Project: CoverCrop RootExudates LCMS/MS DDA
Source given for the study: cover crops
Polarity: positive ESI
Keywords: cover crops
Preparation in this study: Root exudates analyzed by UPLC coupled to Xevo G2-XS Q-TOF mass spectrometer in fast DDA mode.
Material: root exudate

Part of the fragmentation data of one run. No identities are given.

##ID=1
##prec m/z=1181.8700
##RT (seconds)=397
Mass	Abundance
407.1119	15
423.0892	20
424.1028	17
778.1977	9
791.2285	25
791.7418	10
803.1758	13
805.1954	14
980.2820	9
991.2709	14
991.7888	68
992.2780	100
992.7824	73
993.2742	19
993.3178	9
993.7786	13
1175.3612	15
1176.3606	25

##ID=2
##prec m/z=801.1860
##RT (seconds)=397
Mass	Abundance
416.3209	15
417.3068	4
417.3289	11
454.8739	3
472.8733	5
472.8911	4
538.9604	3
554.9639	24
555.9603	5
619.0516	4
628.3488	3
637.0328	50
638.0327	11
639.0170	4
719.1101	83
720.1144	21
721.1088	9
801.1888	100

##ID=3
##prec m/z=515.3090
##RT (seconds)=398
Mass	Abundance
72.0788	3
72.0839	3
118.0855	6
189.1616	5
306.2434	21
307.2469	8
324.2525	100
325.2581	11
352.2496	38
370.2583	24
371.2746	5
423.3194	44
424.3253	9
451.3184	7
452.3315	3
469.3268	17

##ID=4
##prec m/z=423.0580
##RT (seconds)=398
Mass	Abundance
99.0134	17
101.0267	8
177.0869	9
180.9827	48
189.0919	8
191.1115	8
198.9869	8
198.9959	11
204.1119	10
207.0713	8
235.1762	18
254.2223	10
258.1384	10
258.9305	85
311.0569	10
341.0056	100
342.0193	21
405.0226	10

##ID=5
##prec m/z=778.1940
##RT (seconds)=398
Mass	Abundance
449.8853	100
450.8924	25
531.9627	44
532.9706	13
614.0443	9
615.0507	3

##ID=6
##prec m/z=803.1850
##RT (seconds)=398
Mass	Abundance
407.1176	5
434.9214	27
456.8666	5
474.8760	8
516.9832	3
517.0053	20
551.9639	3
556.9575	23
557.9666	3
599.0817	16
639.0368	67
640.0305	10
681.1564	4
721.1082	86
722.1141	22
723.1016	6
723.1274	3
803.1887	100

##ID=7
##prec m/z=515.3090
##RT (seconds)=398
Mass	Abundance
118.0905	8
296.2502	7
306.2410	19
306.2524	7
324.2534	100
325.2549	13
334.2336	8
352.2509	42
370.2547	14
370.2686	12
371.2668	9
423.3191	46
423.3408	11
424.3137	7
424.3299	16
465.8854	8
469.3217	11
470.3386	7

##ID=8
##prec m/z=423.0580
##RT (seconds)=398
Mass	Abundance
107.0966	7
114.0943	14
121.1011	6
150.0215	7
180.9778	44
180.9911	11
208.0702	10
211.1448	11
249.1114	9
258.9297	34
258.9400	14
279.0754	8
297.0211	8
341.0054	100
341.0241	28
342.0088	6
349.2221	9
378.1223	6

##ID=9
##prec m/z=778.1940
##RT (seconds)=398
Mass	Abundance
449.8849	100
450.8910	29
531.9630	45
532.9547	3
532.9766	7
614.0394	12
615.0520	3

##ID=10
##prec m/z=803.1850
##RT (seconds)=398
Mass	Abundance
145.0946	4
434.9162	21
434.9354	8
474.8768	10
517.0040	33
538.9460	7
556.9491	23
557.9722	3
599.0737	14
599.1028	5
639.0316	48
639.0605	9
640.0308	16
721.1127	100
722.1185	21
723.1348	4
803.1878	92

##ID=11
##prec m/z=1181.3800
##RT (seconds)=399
Mass	Abundance
407.1130	10
423.0769	16
788.2399	7
789.7173	7
802.1949	18
803.1920	12
804.2034	9
807.1931	9
980.2922	8
991.2718	38
991.7823	100
992.2659	47
992.2962	40
992.7817	28
993.2794	23
1175.3665	15
1176.3801	9
1178.3868	7

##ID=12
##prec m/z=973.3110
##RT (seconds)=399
Mass	Abundance
303.0461	4
380.1729	4
385.1225	7
385.1437	4
407.1121	100
408.1114	7
408.1248	5
409.1167	10
446.4212	4
614.0453	4
769.2408	10
771.2369	9
785.2161	16
791.2312	17
791.7328	8
792.2234	4
792.2440	4
793.2105	7

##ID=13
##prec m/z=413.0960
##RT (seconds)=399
Mass	Abundance
100.1102	4
114.0923	11
121.0349	3
149.0231	100
149.0307	33
189.0539	13
207.0664	54
265.2331	3

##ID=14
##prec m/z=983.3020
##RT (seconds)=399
Mass	Abundance
224.9550	5
385.1224	4
401.1024	5
407.1105	100
408.1156	16
409.1046	4
689.1482	4
785.2386	5
786.2285	4
791.2175	10
791.2417	20
792.2387	8
792.2646	9
792.7239	6
793.2271	5
802.2004	7
803.1938	5
983.2922	20

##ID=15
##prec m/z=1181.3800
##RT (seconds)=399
Mass	Abundance
407.1163	8
423.0887	32
789.2299	10
801.1866	6
801.2172	6
803.1922	24
804.2018	16
807.1979	10
991.2816	45
991.7769	100
992.2799	83
992.7777	45
992.8201	10
993.2966	18
993.7839	9
1175.3633	27
1176.3928	11
1177.3867	8

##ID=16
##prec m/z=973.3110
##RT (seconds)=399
Mass	Abundance
198.9908	6
220.9736	5
380.1710	4
385.1185	6
385.1362	9
407.1109	100
408.1035	5
408.1170	7
718.1054	7
769.2534	7
770.2352	5
771.2278	4
771.2476	5
783.7319	4
785.2078	16
785.2555	6
791.2456	9
792.2222	6

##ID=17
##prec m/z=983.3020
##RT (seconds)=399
Mass	Abundance
220.9723	5
261.9419	3
325.0288	4
385.1237	7
407.1125	100
408.1151	10
423.0894	5
753.0975	7
785.2008	7
786.2171	4
791.2443	36
792.2363	13
793.2339	5
801.1855	4
806.1778	4
890.5558	6
930.6000	3
983.2908	26

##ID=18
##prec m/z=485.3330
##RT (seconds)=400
Mass	Abundance
100.1133	6
166.1223	17
182.1201	3
220.9685	3
238.9409	5
265.2272	7
266.2128	100
267.2124	5
283.2403	33
284.2230	47
284.2511	4
285.2346	3
301.2536	17
321.0155	6
323.0157	3
403.0916	4
467.3462	6

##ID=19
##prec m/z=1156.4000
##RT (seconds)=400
Mass	Abundance
363.1588	16
380.1720	17
385.1305	63
614.0543	9
696.1075	23
696.1312	28
747.2740	13
769.2474	21
777.2191	19
777.7380	10
778.1976	100
785.2239	15
785.7065	10
791.2289	17
792.2349	27
793.2349	60
794.2371	37
1153.3842	9

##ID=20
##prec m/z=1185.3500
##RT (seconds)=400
Mass	Abundance
401.0997	33
401.1115	34
407.1088	38
409.1175	48
439.0622	25
791.2332	78
792.7335	51
801.1724	35
803.1851	36
807.2032	100
983.2862	95
983.7787	28
983.8173	89
996.2549	39
996.7548	24
1002.9528	27
1050.1451	26
1177.3679	26

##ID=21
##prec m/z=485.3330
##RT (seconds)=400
Mass	Abundance
114.0932	10
166.1266	27
199.0896	21
218.1414	13
221.1930	15
238.9329	12
266.2049	47
266.2149	100
267.2139	13
283.2395	36
284.2076	13
284.2249	70
301.2406	18
301.2571	44
321.0155	22
323.0204	11
442.1203	11
467.3403	11

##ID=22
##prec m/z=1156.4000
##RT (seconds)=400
Mass	Abundance
380.1733	17
385.1280	48
407.1087	15
696.1260	63
747.2731	24
777.2291	50
777.7330	27
778.1887	60
778.2247	37
779.2048	15
785.2153	22
786.2159	14
791.2275	16
791.2628	14
792.2352	33
793.2349	100
794.2361	54
794.2654	23

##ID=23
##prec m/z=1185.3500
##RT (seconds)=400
Mass	Abundance
423.0978	24
646.5160	23
696.1216	18
792.2197	15
792.2540	17
801.1790	16
801.2020	23
803.2001	33
807.2034	100
807.7032	22
808.2099	19
818.1661	21
983.2914	30
983.7974	59
996.2769	16
996.7694	39
1103.2734	15
1104.2577	17

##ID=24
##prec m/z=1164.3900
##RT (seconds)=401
Mass	Abundance
363.1511	12
380.1747	22
385.1303	33
386.1364	9
407.1142	21
720.0969	15
769.2379	19
769.2672	10
785.2173	100
785.7014	17
785.7321	14
786.2151	22
791.2411	18
975.2985	17
975.7955	17
983.2864	33
983.7905	31
984.2911	16

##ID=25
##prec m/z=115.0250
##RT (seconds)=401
Mass	Abundance
62.0138	9
65.0400	23
74.0130	7
75.0103	6
86.0183	15
88.0264	7
89.0360	100
89.0417	99
113.0410	7

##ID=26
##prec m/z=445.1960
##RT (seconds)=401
Mass	Abundance
151.0657	3
163.0559	25
172.1255	4
177.0720	3
177.0802	6
205.1023	16
223.1156	100
224.1142	4
224.1243	5

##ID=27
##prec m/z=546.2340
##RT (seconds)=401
Mass	Abundance
117.0902	5
149.0661	6
149.0783	5
175.0480	5
189.1012	7
192.0787	27
193.0620	27
207.1123	19
207.1233	9
210.0870	18
210.1003	6
221.0928	30
233.0955	15
239.1010	14
250.1196	73
279.1353	100
280.1357	7
283.1709	9

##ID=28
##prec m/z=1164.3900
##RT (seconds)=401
Mass	Abundance
363.1442	9
380.1753	18
385.1252	24
407.1190	21
718.1068	11
720.1080	10
769.2476	18
769.2656	9
777.7353	10
785.2164	100
785.7043	11
786.2140	33
801.2143	12
975.3000	17
983.2710	11
983.3071	18
983.7902	30
984.3075	25

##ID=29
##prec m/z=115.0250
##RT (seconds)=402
Mass	Abundance
61.0068	6
62.0123	5
63.0251	9
65.0396	13
65.0442	7
74.0035	6
74.0166	5
75.0127	5
75.0221	6
86.0180	9
88.0336	24
89.0339	35
89.0394	100
89.0471	17
90.0402	6

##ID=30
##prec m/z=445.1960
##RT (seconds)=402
Mass	Abundance
163.0571	26
172.1225	6
176.0751	4
177.0773	18
205.1036	12
223.1154	100
224.1173	8

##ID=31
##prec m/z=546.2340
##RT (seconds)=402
Mass	Abundance
149.0301	7
149.0725	8
175.0494	7
192.0773	42
193.0529	7
193.0647	15
207.0699	14
207.1123	33
210.0901	22
210.1005	8
221.0939	33
222.0981	8
233.0909	14
239.1065	18
250.1196	87
279.1335	100
280.1399	10
283.1670	8

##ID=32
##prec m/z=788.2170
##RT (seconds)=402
Mass	Abundance
125.0963	8
220.9759	12
242.9528	9
303.0420	7
385.1317	11
407.1142	100
408.1168	14
409.1072	6
418.9640	6
501.0223	11
524.9846	6
530.2806	7
587.0792	8
596.4230	12
599.0782	6
609.2087	6
706.1415	8
788.2073	6

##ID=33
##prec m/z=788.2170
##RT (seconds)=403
Mass	Abundance
303.0482	13
385.1257	14
407.0936	32
407.1081	100
407.1204	55
407.1341	28
408.1203	56
408.1320	16
502.9063	13
553.8333	14
562.8607	14
597.4237	16
601.3691	36
620.2675	13
634.1410	14
707.1356	21
741.3274	15
788.2195	74

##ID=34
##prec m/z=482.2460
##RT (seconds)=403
Mass	Abundance
192.9488	4
209.0450	12
209.0551	8
236.9385	46
275.0324	9
319.0160	100
320.2627	11
323.1856	3
360.2548	12
361.2654	3
383.2057	9
401.0947	31
420.2712	9
420.2868	4
421.2715	4
422.2503	27
423.2527	3
436.2716	23

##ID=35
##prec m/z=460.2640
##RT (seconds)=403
Mass	Abundance
72.0813	22
118.0862	71
118.0964	33
119.0906	11
121.1039	7
135.1250	7
201.1662	19
209.1798	7
237.1829	24
247.0536	9
291.2616	10
302.9741	7
308.2628	9
309.2646	8
354.2719	100
355.2731	9
389.2523	14
460.2705	8

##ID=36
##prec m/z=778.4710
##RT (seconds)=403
Mass	Abundance
87.0438	13
99.0406	27
99.0473	50
133.0847	14
293.1637	15
381.2145	15
407.1077	14
434.9091	14
434.9270	14
449.8893	100
450.9013	28
451.8779	14
516.9985	34
523.3250	14
531.9703	49
599.0789	50
761.4645	44
778.4802	39

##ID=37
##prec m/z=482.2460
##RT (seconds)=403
Mass	Abundance
209.0475	14
227.0582	6
236.9375	65
237.0464	4
257.0190	6
275.0381	5
319.0155	100
320.2586	28
338.2740	6
360.2494	13
383.2094	12
401.0970	50
420.2755	12
422.2507	19
423.2516	5
436.2692	27
437.2652	5
437.3328	5

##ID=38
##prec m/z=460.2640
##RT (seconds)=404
Mass	Abundance
72.0781	22
118.0841	68
118.0921	36
121.1034	21
135.1169	24
201.1648	31
201.1730	32
207.0750	22
237.1847	20
247.0562	28
255.1005	36
265.1859	25
308.2605	100
309.2646	24
354.2589	55
354.2711	67
355.2707	42
389.2547	38

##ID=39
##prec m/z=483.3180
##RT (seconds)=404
Mass	Abundance
72.0789	8
72.0873	14
118.0831	8
174.9361	7
209.0495	9
236.9388	50
319.0182	100
320.0176	22
320.2588	54
321.2714	13
338.2745	18
391.3324	13
401.0901	31
401.1101	8
402.0992	16
437.3340	10
437.3483	10
465.1034	13

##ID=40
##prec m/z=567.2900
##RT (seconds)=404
Mass	Abundance
58.0730	25
105.0374	28
210.1495	25
229.0514	30
277.0762	20
395.0828	30
395.1283	29
406.2661	35
408.2211	24
413.1395	23
432.2277	33
435.1115	21
468.2539	100
495.7971	22
502.8963	34
508.3127	30
527.1030	24
550.7183	24

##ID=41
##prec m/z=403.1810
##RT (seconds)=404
Mass	Abundance
99.0485	100
114.0880	71
149.0288	82
177.1247	45
189.1286	45
190.1256	80
197.0433	47
199.1469	50
203.1607	45
208.0752	47
213.1970	42
235.1597	69
273.1497	63
302.7327	47
323.1614	53
348.1421	56
368.2130	75
386.2414	64

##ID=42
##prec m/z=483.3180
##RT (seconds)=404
Mass	Abundance
144.9853	16
209.0437	25
236.9380	95
249.1945	15
319.0107	72
319.0240	100
320.2534	60
320.2647	73
321.2628	39
338.2690	60
391.3405	26
392.3272	16
401.0890	29
401.1111	23
402.0870	22
402.9706	13
437.2698	19
437.3347	15

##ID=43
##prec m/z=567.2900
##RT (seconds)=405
Mass	Abundance
114.0886	23
149.0243	21
157.0515	21
207.0681	23
209.0844	17
229.0453	58
319.1741	22
379.2166	19
396.1636	20
397.3153	20
399.2381	24
411.2364	21
468.2542	82
468.2773	19
482.2954	20
507.3068	44
558.7995	23
567.2837	100

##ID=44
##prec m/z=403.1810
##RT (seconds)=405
Mass	Abundance
89.0673	54
99.0457	68
121.0652	54
127.0709	62
133.0264	54
149.0269	52
160.0935	57
161.0184	75
182.1528	69
207.0677	100
212.1641	54
233.1861	60
249.1500	68
254.0615	57
265.1082	78
357.1506	97
363.2063	56
403.1769	82

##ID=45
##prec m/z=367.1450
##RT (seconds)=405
Mass	Abundance
93.0685	50
122.0419	36
122.0837	45
123.0830	36
132.0806	42
163.1151	63
177.1296	44
184.1191	55
189.0082	42
193.0866	41
225.0553	40
235.1804	53
253.1196	41
277.1040	77
304.2007	63
321.1759	100
322.1829	54
322.2328	44

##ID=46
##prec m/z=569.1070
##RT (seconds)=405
Mass	Abundance
139.0653	14
149.0233	23
191.0817	10
207.0701	14
229.0495	100
230.0551	11
265.1086	12
274.1571	10
297.0602	18
403.0958	18
409.1823	17
413.1229	57
414.1307	17
435.1070	14
453.1125	28
472.2599	11
523.1098	11
542.4281	14

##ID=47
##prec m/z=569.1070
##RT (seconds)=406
Mass	Abundance
114.0931	14
149.0289	22
207.0617	24
207.0727	24
229.0488	100
287.1745	18
345.2250	16
361.3201	15
395.0784	24
413.1142	22
413.1313	24
413.1445	15
414.1238	12
435.1197	18
453.1157	21
485.6645	13
511.1533	14
529.1407	20

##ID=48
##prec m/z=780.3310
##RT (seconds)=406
Mass	Abundance
221.0987	5
251.0787	13
251.0916	10
269.0942	100
398.1655	11
416.1686	11
433.1472	5
489.1923	8
515.2301	43
516.2377	11
534.1998	7
560.2471	18
561.2551	17
598.3574	5
707.2015	10
762.3361	8
763.3369	6
780.3420	16

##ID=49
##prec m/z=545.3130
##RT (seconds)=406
Mass	Abundance
113.0513	31
185.0857	34
219.0955	29
255.1747	32
277.1092	36
320.2570	38
324.7609	29
338.2646	54
338.2778	34
340.2597	29
368.2568	38
399.8698	44
439.3369	54
445.2447	35
467.3055	100
467.3271	31
476.2202	37
517.2570	45

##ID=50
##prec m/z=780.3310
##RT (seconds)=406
Mass	Abundance
203.0804	4
221.0889	6
251.0795	12
269.0918	100
270.0974	10
270.1077	7
398.1501	10
399.1754	5
416.1657	10
515.2300	33
516.1897	5
516.2307	6
560.2506	25
561.2651	15
744.3073	7
752.3323	5
762.3431	4
780.3231	6

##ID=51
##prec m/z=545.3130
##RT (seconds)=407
Mass	Abundance
114.0953	31
121.0272	33
199.0950	30
207.0649	33
217.0567	45
247.1460	43
261.1128	38
289.1721	54
302.2368	39
361.2147	36
366.2834	39
367.1536	30
368.2476	100
393.3160	36
421.3118	32
442.2321	31
480.1839	35
527.2508	36

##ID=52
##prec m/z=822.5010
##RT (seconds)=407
Mass	Abundance
99.0467	53
133.0846	32
143.1083	23
157.1296	13
158.1320	12
161.0879	10
161.0941	11
177.1160	10
249.1376	18
257.1765	13
266.1853	17
291.1514	13
425.2848	12
764.3033	10
805.4861	100
806.4612	13
806.4944	22
822.4965	51

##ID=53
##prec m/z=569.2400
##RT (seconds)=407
Mass	Abundance
89.0605	14
207.0595	12
263.1565	11
320.1472	13
341.2679	16
374.2123	14
381.1546	15
381.1714	13
395.1628	47
396.1657	11
423.2069	19
446.5147	15
511.1584	100
511.1876	26
512.1481	21
512.1679	15
529.1202	16
529.1337	45

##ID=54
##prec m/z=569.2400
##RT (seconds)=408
Mass	Abundance
167.0334	13
177.1194	14
227.1328	20
257.0520	17
265.1063	21
305.1874	20
395.1714	37
415.1389	16
423.1835	16
423.2054	35
430.2126	13
457.6841	13
459.3877	29
511.1547	81
512.1666	19
529.1413	100
550.8826	14
551.3328	14

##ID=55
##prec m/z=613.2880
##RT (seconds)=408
Mass	Abundance
89.0596	15
99.0853	12
133.0852	15
359.1356	12
393.2247	18
408.2083	18
410.3174	26
454.2098	21
460.8394	22
468.2260	19
514.2537	15
535.2654	16
540.1942	17
553.2798	100
554.2831	32
556.1609	14
567.1761	12
575.4594	24

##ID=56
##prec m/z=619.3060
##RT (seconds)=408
Mass	Abundance
114.0931	60
177.1179	52
209.1134	44
307.2479	45
313.1409	52
351.1121	37
376.1482	45
402.0804	40
445.2064	43
461.8188	60
492.2230	46
502.2483	43
520.2431	100
521.1808	39
521.2531	40
539.2870	45
573.2572	68
602.2924	70

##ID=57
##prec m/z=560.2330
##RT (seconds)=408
Mass	Abundance
115.1057	8
225.0672	37
225.0779	18
251.0802	43
251.0940	7
252.0920	5
265.1101	6
269.0929	100
270.0978	12
365.2026	6
388.1640	20
389.1714	9
402.1512	7
416.1473	8
442.1277	12
542.3152	5
543.2983	8
560.2247	5

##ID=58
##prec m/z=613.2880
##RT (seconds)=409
Mass	Abundance
141.0990	8
217.0945	8
265.1115	9
333.1592	6
364.2096	9
437.7511	8
438.8293	6
466.2564	12
514.2415	8
540.8546	7
553.2813	38
554.2886	9
556.3712	9
564.2977	6
595.2327	11
596.2810	7
597.3392	8
613.2964	100

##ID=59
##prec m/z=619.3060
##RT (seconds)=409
Mass	Abundance
207.0703	48
219.1886	43
282.1572	50
312.2099	67
320.1960	46
329.1366	41
330.1532	43
383.6851	56
395.2719	51
418.2449	54
427.1228	60
476.6732	100
478.2237	61
539.3174	56
560.3044	50
562.2758	46
565.4197	60
586.4474	46

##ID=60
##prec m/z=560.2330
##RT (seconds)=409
Mass	Abundance
135.1233	6
225.0659	32
225.0804	5
249.8289	5
251.0710	5
251.0863	22
251.1000	11
260.1487	8
269.0940	100
270.0955	12
286.1146	5
379.7282	7
388.1624	24
395.1897	6
398.1512	15
399.1493	6
416.1647	15
493.2270	5

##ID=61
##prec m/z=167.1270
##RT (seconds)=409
Mass	Abundance
57.0704	7
77.0396	10
79.0550	21
81.0514	8
84.9596	100
84.9658	31
105.0681	10
121.1033	5
127.0514	6
128.0669	7
137.0990	5
139.0620	6
140.0541	12
141.0538	10
141.0706	6
152.0681	24
165.0675	12
165.0738	6

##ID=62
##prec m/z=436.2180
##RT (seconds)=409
Mass	Abundance
121.1062	51
223.0872	76
223.1617	55
236.0796	40
248.1546	65
265.0989	55
282.0873	48
283.1407	52
303.1571	40
306.9845	55
310.1078	47
320.1599	40
350.0774	40
354.0804	55
357.2675	65
378.2082	100
419.1185	40
436.2115	81

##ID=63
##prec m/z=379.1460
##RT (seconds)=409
Mass	Abundance
84.0903	56
132.0920	90
181.0898	56
185.0910	43
197.0541	65
205.0938	53
207.0990	68
212.0531	55
223.0964	50
237.1143	49
242.1803	87
249.1105	100
249.1202	100
277.2262	47
279.1777	58
320.2242	58
361.1664	49
362.2451	70

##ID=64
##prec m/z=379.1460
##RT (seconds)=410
Mass	Abundance
93.0732	59
97.0727	100
121.1050	69
145.1130	51
165.1704	51
192.1441	52
200.1039	54
200.1272	59
220.1837	54
240.1941	77
249.1200	67
251.1428	56
253.1517	52
277.0986	64
279.1563	59
293.1140	79
338.1797	72
351.1098	74

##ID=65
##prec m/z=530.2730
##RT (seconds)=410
Mass	Abundance
95.0868	67
117.0903	37
161.0490	47
196.1716	39
201.0957	59
207.0679	45
219.1302	53
231.1443	48
249.0732	39
263.1169	39
311.7593	42
314.1489	39
336.1126	41
381.2545	41
501.7805	100
506.3366	40
521.2745	44
525.0201	48

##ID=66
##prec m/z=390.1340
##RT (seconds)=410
Mass	Abundance
105.0347	36
105.0765	32
123.0378	33
163.0757	100
163.0830	91
173.1376	78
199.0191	32
220.1662	29
225.1369	35
247.9655	35
249.9652	30
275.1004	47
309.1596	60
327.1403	40
331.1835	38
362.2174	49
372.2874	38
390.1364	37

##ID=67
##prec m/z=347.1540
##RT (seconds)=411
Mass	Abundance
100.1199	39
119.0769	52
119.0938	100
139.0087	51
143.0655	39
147.0901	78
151.0774	47
153.0963	41
159.0856	35
221.0861	42
221.1314	45
259.1659	37
260.1761	33
285.1788	36
287.1709	84
306.1700	37
307.1924	38
331.1583	36

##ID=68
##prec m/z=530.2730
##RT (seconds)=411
Mass	Abundance
121.1034	58
133.0941	78
149.0235	44
159.1104	62
207.0706	66
265.1124	100
321.1314	70
333.2800	65
341.2133	80
409.3078	54
412.2324	57
450.2292	80
472.1177	48
479.7856	49
501.2592	80
501.2802	50
501.7643	71
521.2826	78

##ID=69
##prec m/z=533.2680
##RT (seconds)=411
Mass	Abundance
120.0888	30
149.0274	23
183.0238	24
191.0988	23
207.0639	100
209.1716	35
265.1063	66
265.1200	56
266.1117	35
311.7674	23
420.2361	40
451.1588	23
466.7719	25
498.2510	23
504.2610	25
504.2903	27
523.9348	41
524.7912	55

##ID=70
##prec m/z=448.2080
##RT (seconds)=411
Mass	Abundance
149.0232	30
149.0301	11
189.0550	14
198.0793	10
207.0667	100
265.1047	43
265.1176	13
266.1111	11
297.0391	12
304.7577	13
325.0559	20
349.1868	12
349.2082	13
355.0809	16
389.2054	9
407.1074	11
407.1196	10
407.2057	10

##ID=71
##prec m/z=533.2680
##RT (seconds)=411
Mass	Abundance
149.0190	31
149.0261	27
149.1042	19
150.0277	29
207.0606	43
211.0745	23
265.1137	23
338.2289	18
367.0826	22
389.2082	28
408.3164	38
429.2817	20
435.3658	25
495.2458	20
504.2864	100
516.4108	23
524.2769	30
524.7891	20

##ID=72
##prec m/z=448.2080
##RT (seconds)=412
Mass	Abundance
149.0242	62
189.0547	11
189.0660	4
207.0686	100
208.0672	6
229.0449	4
247.0892	4
265.1075	36
266.1101	5
297.0303	10
297.0437	9
355.0814	27
356.0844	5
368.2751	4
406.1760	5
413.1223	13
431.2533	4
448.2098	6

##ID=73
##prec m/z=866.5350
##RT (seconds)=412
Mass	Abundance
99.0480	32
117.0533	21
133.0841	26
133.0933	19
144.1076	11
265.1234	13
276.1867	10
407.2294	10
430.2365	10
437.1345	76
437.1530	35
609.1788	20
674.4077	13
807.2878	12
849.4882	46
849.5244	19
850.5104	100
866.5254	61

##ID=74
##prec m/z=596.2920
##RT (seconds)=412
Mass	Abundance
103.0408	54
145.0979	91
156.0361	47
223.1653	60
265.1177	96
277.1507	53
314.1821	50
320.1799	57
333.2702	100
408.2107	56
419.9984	70
436.2256	66
437.2100	60
493.1832	47
520.4225	53
559.1249	66
564.3274	49
565.8257	57
